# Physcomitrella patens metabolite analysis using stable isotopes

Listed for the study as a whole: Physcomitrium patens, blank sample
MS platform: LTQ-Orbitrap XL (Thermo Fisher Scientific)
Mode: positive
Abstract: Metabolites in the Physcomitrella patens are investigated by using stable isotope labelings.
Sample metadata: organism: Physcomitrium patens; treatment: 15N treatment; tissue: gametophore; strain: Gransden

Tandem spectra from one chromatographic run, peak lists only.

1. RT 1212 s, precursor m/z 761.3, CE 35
743.2: 999; 639.2: 578; 742.3: 309
621.2: 296; 638.4: 180; 725.4: 166
483.1: 102; 620.3: 81; 475.1: 75
715.3: 72; 611.3: 64; 593.2: 41
595.3: 39; 724.3: 37

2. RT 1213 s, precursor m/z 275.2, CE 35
187.2: 999; 131.1: 635; 87.1: 614
113.0: 586; 229.3: 566; 133.1: 534
169.1: 179; 228.2: 124; 186.2: 121
230.3: 106; 188.3: 97; 132.1: 90
215.1: 82; 83.1: 42

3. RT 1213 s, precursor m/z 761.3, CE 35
743.3: 999; 639.2: 739; 742.4: 507
621.2: 333; 638.2: 230; 725.3: 175
620.4: 138; 715.2: 96; 611.3: 79
483.3: 76; 724.5: 70; 475.2: 66
593.3: 64; 523.3: 47

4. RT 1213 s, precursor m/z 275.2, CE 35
188.2: 999; 230.4: 631; 87.0: 509
131.1: 402; 133.2: 382; 113.1: 347
187.1: 311; 132.1: 288; 114.1: 266
88.1: 261; 134.1: 247; 229.6: 161
170.0: 110; 169.1: 73

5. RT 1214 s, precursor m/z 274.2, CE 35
228.2: 999; 187.2: 988; 186.1: 950
112.0: 625; 130.1: 585; 86.1: 583
87.1: 559; 113.0: 526; 133.2: 518
131.1: 499; 132.1: 463; 227.2: 368
169.2: 190; 168.2: 167

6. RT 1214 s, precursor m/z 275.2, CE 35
187.1: 999; 131.1: 643; 87.1: 578
229.3: 557; 113.1: 520; 133.1: 464
169.2: 184; 86.3: 110; 228.4: 106
215.2: 105; 132.1: 92; 188.2: 81
114.0: 69; 230.2: 68

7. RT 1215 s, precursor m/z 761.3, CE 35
743.2: 999; 639.2: 699; 742.2: 350
621.2: 321; 638.4: 230; 725.4: 150
483.2: 88; 715.3: 80; 611.2: 73
620.3: 70; 593.1: 70; 724.5: 66
475.2: 66; 595.2: 52

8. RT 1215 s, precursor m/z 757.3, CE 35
739.3: 999; 635.1: 894; 617.2: 367
738.3: 345; 721.4: 161; 607.2: 110
480.2: 106; 711.3: 101; 472.2: 90
636.2: 81; 589.3: 65; 592.3: 54
720.5: 51; 454.2: 43

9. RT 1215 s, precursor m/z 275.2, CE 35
188.2: 999; 230.3: 721; 113.1: 627
131.0: 588; 133.0: 539; 87.1: 527
187.0: 434; 134.1: 347; 132.1: 322
114.1: 313; 88.0: 296; 229.7: 176
216.2: 143; 170.0: 131

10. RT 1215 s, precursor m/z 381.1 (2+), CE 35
367.0: 999; 372.0: 284; 320.1: 197
358.2: 95; 367.7: 77; 306.1: 73
362.9: 43; 595.2: 42; 311.1: 39
336.1: 31

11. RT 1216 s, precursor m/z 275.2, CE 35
187.2: 999; 131.0: 875; 87.1: 834
229.2: 662; 113.1: 637; 133.1: 626
186.5: 219; 169.1: 171; 215.2: 142
188.2: 141; 230.3: 94; 132.1: 76
114.1: 74; 197.0: 71

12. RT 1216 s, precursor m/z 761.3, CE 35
743.3: 999; 639.2: 843; 742.5: 508
621.2: 401; 638.4: 289; 725.3: 177
715.3: 113; 620.4: 94; 483.3: 93
475.2: 89; 611.3: 86; 593.2: 81
595.3: 66; 724.4: 60

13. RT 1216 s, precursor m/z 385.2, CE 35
341.2: 999; 340.4: 151; 323.3: 124

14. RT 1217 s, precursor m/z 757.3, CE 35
739.2: 999; 635.1: 958; 617.2: 425
738.3: 275; 721.3: 165; 607.3: 108
480.2: 96; 472.2: 83; 636.2: 82
711.4: 67; 589.2: 67; 592.1: 60
710.7: 60; 720.2: 45

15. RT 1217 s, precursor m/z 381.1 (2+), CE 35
367.0: 999; 372.0: 273; 320.3: 166
367.7: 105; 358.0: 102; 306.1: 85
319.6: 64; 335.9: 52; 595.2: 49
311.3: 33; 363.2: 33; 344.1: 31

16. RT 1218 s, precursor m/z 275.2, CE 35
187.1: 999; 87.0: 759; 229.3: 638
131.0: 632; 133.0: 611; 113.1: 428
215.1: 145; 169.1: 143; 188.1: 139
197.2: 75; 114.1: 65; 230.3: 62
228.2: 59; 186.0: 55

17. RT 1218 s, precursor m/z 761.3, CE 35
743.2: 999; 639.2: 742; 621.2: 347
742.2: 300; 638.4: 220; 725.4: 144
611.2: 95; 483.2: 94; 715.3: 91
475.2: 79; 620.1: 65; 593.3: 62
724.4: 55; 595.2: 49

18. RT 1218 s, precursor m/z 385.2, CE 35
341.2: 999; 323.2: 150; 340.5: 138

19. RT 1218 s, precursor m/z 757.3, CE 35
635.1: 999; 739.3: 953; 738.4: 495
617.2: 458; 721.3: 153; 607.2: 134
480.2: 118; 636.2: 97; 472.2: 94
711.4: 86; 589.2: 70; 720.4: 60
498.1: 52; 520.2: 50

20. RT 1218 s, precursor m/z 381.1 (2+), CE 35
367.0: 999; 372.2: 225; 320.1: 185
358.0: 98; 371.6: 91; 367.7: 85
306.0: 79; 595.2: 49; 363.0: 42
311.0: 35; 344.3: 33; 336.1: 30

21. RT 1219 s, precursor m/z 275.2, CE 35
187.1: 999; 87.0: 797; 229.3: 755
131.0: 595; 113.1: 567; 133.2: 509
169.1: 181; 132.3: 148; 230.3: 106
188.2: 105; 186.1: 100; 215.0: 86
228.2: 56; 257.2: 56

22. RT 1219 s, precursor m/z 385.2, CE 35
341.2: 999; 323.3: 148

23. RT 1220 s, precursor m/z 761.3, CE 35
743.2: 999; 639.2: 725; 742.3: 436
621.2: 347; 638.4: 231; 725.3: 157
715.3: 101; 620.3: 98; 483.2: 84
611.2: 76; 475.3: 72; 724.4: 63
593.3: 63; 595.3: 51

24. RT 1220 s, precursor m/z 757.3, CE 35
739.3: 999; 635.1: 940; 738.4: 516
617.2: 451; 721.4: 183; 480.1: 143
607.2: 133; 711.3: 93; 636.2: 92
472.2: 86; 589.3: 70; 618.2: 55
592.3: 53; 720.3: 52

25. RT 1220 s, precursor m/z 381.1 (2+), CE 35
367.0: 999; 372.2: 279; 320.1: 181
371.5: 126; 358.0: 99; 306.1: 87
367.7: 82; 311.1: 51; 595.3: 42
363.0: 41; 336.2: 33

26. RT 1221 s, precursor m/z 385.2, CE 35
341.2: 999; 342.2: 154; 323.2: 149
340.2: 148; 322.4: 38; 324.2: 31

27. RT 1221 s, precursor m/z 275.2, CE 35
187.1: 999; 131.1: 695; 229.2: 619
87.0: 590; 133.2: 523; 113.1: 509
169.2: 118; 215.1: 57; 197.2: 57
132.5: 54; 173.1: 53; 257.2: 49
83.0: 43

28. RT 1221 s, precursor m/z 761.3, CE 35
743.2: 999; 639.2: 605; 742.3: 367
621.3: 318; 638.4: 226; 725.4: 157
715.2: 101; 620.4: 97; 483.2: 86
475.2: 78; 611.2: 67; 724.4: 60
593.3: 59; 595.2: 57

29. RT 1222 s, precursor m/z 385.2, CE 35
341.3: 999; 342.2: 905; 324.3: 181
323.2: 175

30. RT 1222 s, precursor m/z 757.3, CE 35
739.3: 999; 635.2: 872; 738.5: 505
617.2: 474; 721.3: 201; 480.2: 118
711.2: 115; 607.2: 115; 472.3: 90
636.2: 65; 592.2: 62; 720.2: 49
589.2: 46; 710.3: 39

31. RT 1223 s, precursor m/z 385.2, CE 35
341.2: 999; 323.3: 174; 342.2: 163
340.2: 156; 322.4: 35

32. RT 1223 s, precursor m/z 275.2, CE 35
187.1: 999; 87.1: 617; 131.1: 588
229.3: 563; 113.0: 562; 133.1: 558
169.2: 177; 215.0: 122; 197.0: 67
257.1: 57

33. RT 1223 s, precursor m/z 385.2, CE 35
341.2: 999; 342.2: 964; 323.2: 170
324.4: 165

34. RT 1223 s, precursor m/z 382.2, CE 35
338.3: 999; 320.2: 174; 367.5: 50

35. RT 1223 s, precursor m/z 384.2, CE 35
340.3: 999; 341.3: 284; 339.4: 230
322.2: 170; 323.3: 57; 321.2: 43

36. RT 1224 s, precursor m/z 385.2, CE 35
341.2: 999; 340.3: 197; 342.2: 177
323.2: 161; 324.2: 31

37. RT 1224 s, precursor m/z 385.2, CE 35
341.3: 999; 342.2: 388; 323.2: 155
324.3: 76

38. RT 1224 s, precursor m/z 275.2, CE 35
187.1: 999; 87.1: 635; 113.1: 602
131.1: 589; 229.2: 548; 133.0: 514
169.1: 156; 215.0: 87; 173.1: 61
197.1: 54; 257.1: 54

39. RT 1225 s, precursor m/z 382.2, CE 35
338.2: 999; 320.2: 181; 367.6: 52

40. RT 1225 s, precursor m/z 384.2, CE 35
340.2: 999; 341.2: 370; 339.2: 196
322.3: 162; 323.2: 67; 321.3: 45

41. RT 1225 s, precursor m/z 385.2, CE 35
341.2: 999; 323.3: 169; 342.2: 159
340.2: 151; 324.3: 32

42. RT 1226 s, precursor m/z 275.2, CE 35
187.2: 999; 229.4: 827; 87.1: 592
133.2: 560; 113.1: 534; 131.1: 533
169.2: 180; 215.2: 148; 257.1: 92
266.2: 62; 196.9: 54; 173.1: 48

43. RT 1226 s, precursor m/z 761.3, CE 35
743.2: 999; 639.2: 564; 742.2: 353
621.3: 345; 638.4: 239; 725.2: 135
715.2: 109; 483.2: 98; 724.5: 78
620.4: 75; 611.2: 69; 595.3: 59
593.3: 56; 475.3: 44

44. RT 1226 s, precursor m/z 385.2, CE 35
341.2: 999; 342.2: 923; 323.3: 184
324.2: 167

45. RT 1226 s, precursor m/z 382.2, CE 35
338.2: 999; 320.3: 202; 367.5: 108
372.5: 37

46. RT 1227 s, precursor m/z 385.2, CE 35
341.2: 999; 340.4: 210; 323.3: 182
342.2: 168; 322.3: 31

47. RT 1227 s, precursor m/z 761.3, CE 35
743.3: 999; 639.2: 731; 742.4: 541
621.3: 345; 638.4: 244; 725.3: 204
620.5: 129; 715.2: 128; 483.2: 106
593.3: 72; 611.2: 66; 724.3: 66
475.3: 62; 595.3: 54

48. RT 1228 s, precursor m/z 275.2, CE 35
187.0: 999; 229.2: 910; 87.1: 705
131.1: 645; 113.1: 590; 133.1: 570
257.2: 196; 169.1: 189; 215.1: 130
266.2: 57; 173.2: 44; 197.0: 43
88.6: 40; 115.3: 32

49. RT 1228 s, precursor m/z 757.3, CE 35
739.3: 999; 635.1: 808; 738.4: 455
617.2: 425; 721.2: 179; 480.2: 119
711.3: 95; 607.2: 87; 636.2: 77
592.3: 75; 472.2: 73; 589.3: 70
720.5: 69; 618.3: 53

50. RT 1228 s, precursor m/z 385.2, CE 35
341.3: 999; 342.2: 613; 323.2: 134
324.2: 102

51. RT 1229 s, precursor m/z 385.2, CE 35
341.2: 999; 323.2: 180; 342.2: 174
340.3: 169; 322.3: 39

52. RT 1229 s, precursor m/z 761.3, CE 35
743.2: 999; 639.1: 616; 742.4: 384
621.3: 345; 638.2: 210; 725.4: 168
483.3: 120; 715.4: 95; 611.2: 76
620.1: 73; 593.2: 60; 475.3: 59
595.3: 59; 724.3: 46

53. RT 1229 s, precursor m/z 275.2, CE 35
187.1: 999; 229.2: 624; 87.1: 621
113.1: 560; 131.1: 554; 133.1: 538
257.1: 281; 266.2: 182; 169.1: 158
215.1: 117; 115.1: 58; 197.2: 43
159.0: 34; 83.1: 32

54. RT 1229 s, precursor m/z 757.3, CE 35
739.2: 999; 635.1: 684; 617.2: 354
738.3: 309; 721.3: 156; 480.2: 101
711.3: 83; 607.2: 80; 618.3: 70
472.2: 68; 592.2: 66; 636.1: 62
589.4: 45; 720.3: 45

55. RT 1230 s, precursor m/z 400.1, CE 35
152.1: 999; 382.1: 59; 390.5: 57
391.2: 52; 364.2: 46; 381.1: 46
377.7: 33

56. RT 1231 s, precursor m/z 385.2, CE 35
341.3: 999; 342.3: 166; 323.3: 149
340.2: 147; 322.5: 42

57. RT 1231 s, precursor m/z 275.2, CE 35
187.1: 999; 229.2: 805; 87.1: 728
131.0: 623; 133.1: 553; 113.1: 509
257.1: 309; 215.1: 186; 169.1: 186
115.2: 114; 266.1: 108; 173.1: 51
233.2: 47; 83.1: 34

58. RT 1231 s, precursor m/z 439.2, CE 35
397.2: 999; 421.2: 727; 281.1: 610
299.0: 591; 393.2: 314; 291.1: 293
396.5: 157; 420.3: 123; 309.2: 111
301.2: 96; 273.1: 87; 379.1: 82
280.4: 62; 253.2: 60

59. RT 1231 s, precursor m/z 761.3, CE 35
743.3: 999; 639.1: 689; 742.4: 541
621.3: 312; 638.1: 201; 725.4: 170
620.5: 126; 715.2: 119; 483.3: 112
475.1: 90; 724.5: 75; 611.3: 71
593.2: 60; 523.3: 45

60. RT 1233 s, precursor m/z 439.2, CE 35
397.2: 999; 421.2: 756; 281.1: 691
299.0: 640; 291.2: 347; 393.2: 308
420.4: 231; 396.3: 208; 398.3: 206
422.2: 187; 309.1: 121; 394.4: 115
272.9: 114; 280.2: 103

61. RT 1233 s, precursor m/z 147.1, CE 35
129.0: 999; 119.0: 293; 111.1: 86
105.1: 63; 101.0: 37; 103.0: 31

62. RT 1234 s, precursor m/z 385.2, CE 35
341.3: 999; 323.2: 176; 340.4: 106

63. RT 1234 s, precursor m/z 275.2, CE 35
115.1: 999; 187.1: 363; 229.3: 286
257.1: 265; 87.1: 240; 131.1: 223
133.1: 196; 113.0: 172; 215.1: 61
169.2: 52; 266.1: 34

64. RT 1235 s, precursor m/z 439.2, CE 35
397.2: 999; 421.2: 656; 281.1: 635
299.1: 568; 393.2: 315; 291.2: 304
396.3: 269; 398.2: 187; 420.1: 160
379.0: 151; 422.3: 126; 280.3: 100
309.3: 99; 273.2: 96

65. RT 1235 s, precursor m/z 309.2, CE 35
199.1: 999; 249.1: 726; 248.2: 659
200.1: 638; 147.0: 466; 201.2: 185
247.1: 159; 129.1: 103; 291.2: 78
111.1: 47

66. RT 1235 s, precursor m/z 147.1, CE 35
129.1: 999; 119.2: 199; 111.1: 105
105.1: 47

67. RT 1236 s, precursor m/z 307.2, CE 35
199.1: 999; 247.0: 820

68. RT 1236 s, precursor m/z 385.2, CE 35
341.2: 999; 323.2: 182; 340.5: 167

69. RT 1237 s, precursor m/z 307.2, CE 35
199.1: 999; 247.1: 664; 200.2: 88
248.1: 75; 246.3: 51; 198.1: 32

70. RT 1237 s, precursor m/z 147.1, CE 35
129.0: 999; 119.1: 283; 111.1: 84
105.0: 57; 103.1: 53; 101.1: 51

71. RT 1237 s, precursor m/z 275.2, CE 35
115.1: 999

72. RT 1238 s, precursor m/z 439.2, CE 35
397.2: 999; 421.2: 839; 281.1: 633
299.1: 437; 291.3: 264; 393.2: 253
309.1: 132; 301.2: 98; 379.1: 82
396.3: 80; 420.3: 78; 273.1: 77
403.2: 77; 253.2: 67

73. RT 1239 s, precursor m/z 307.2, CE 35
199.1: 999; 247.1: 602; 200.2: 110
248.2: 78; 246.4: 60

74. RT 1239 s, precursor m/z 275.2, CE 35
115.1: 999

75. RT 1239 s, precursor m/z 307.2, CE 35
199.2: 999; 249.1: 716; 200.2: 616
248.1: 540; 201.2: 182; 247.1: 139
295.2: 31; 291.0: 31

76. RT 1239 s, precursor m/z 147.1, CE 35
129.1: 999; 119.1: 304; 111.0: 108
105.1: 93; 103.1: 82; 101.1: 67
130.0: 51; 99.0: 36

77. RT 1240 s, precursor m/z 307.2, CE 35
200.2: 999; 248.1: 910; 199.2: 509
247.2: 329; 249.1: 38

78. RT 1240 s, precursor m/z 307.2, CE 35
199.1: 999; 247.0: 674; 200.1: 93
248.1: 84

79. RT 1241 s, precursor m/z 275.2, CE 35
115.1: 999

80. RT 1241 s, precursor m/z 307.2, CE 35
200.1: 999; 248.1: 868; 199.2: 542
247.3: 334; 249.2: 41

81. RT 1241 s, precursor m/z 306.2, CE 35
199.2: 999; 247.2: 776; 198.2: 514
246.2: 475

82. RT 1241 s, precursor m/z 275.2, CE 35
115.1: 999; 116.1: 923

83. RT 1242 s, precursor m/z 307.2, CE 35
199.1: 999; 247.0: 700; 200.2: 100
248.1: 84

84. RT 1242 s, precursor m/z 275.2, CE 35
115.1: 999

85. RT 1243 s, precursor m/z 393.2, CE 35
375.1: 999; 374.3: 425; 384.2: 301
383.5: 224; 207.1: 208; 249.0: 178
323.3: 169; 189.1: 155; 357.0: 113
144.8: 104; 287.1: 103; 286.1: 98
127.1: 93; 378.9: 87

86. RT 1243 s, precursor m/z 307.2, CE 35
200.1: 999; 248.0: 924; 199.1: 498
247.1: 255; 249.1: 44

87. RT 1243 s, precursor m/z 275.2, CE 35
116.1: 999; 115.1: 987

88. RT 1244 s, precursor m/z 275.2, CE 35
115.1: 999; 114.3: 71; 116.2: 70

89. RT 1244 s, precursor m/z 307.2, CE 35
199.1: 999; 247.0: 836

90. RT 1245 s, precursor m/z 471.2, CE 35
427.2: 999; 383.2: 432; 409.2: 94
365.3: 50; 385.3: 44

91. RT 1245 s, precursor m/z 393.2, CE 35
375.0: 999; 384.2: 290; 374.2: 236
383.5: 201; 248.9: 176; 207.2: 152
357.2: 124; 323.3: 109; 189.1: 97
145.1: 93; 370.2: 86; 127.0: 80
347.1: 79; 287.1: 78
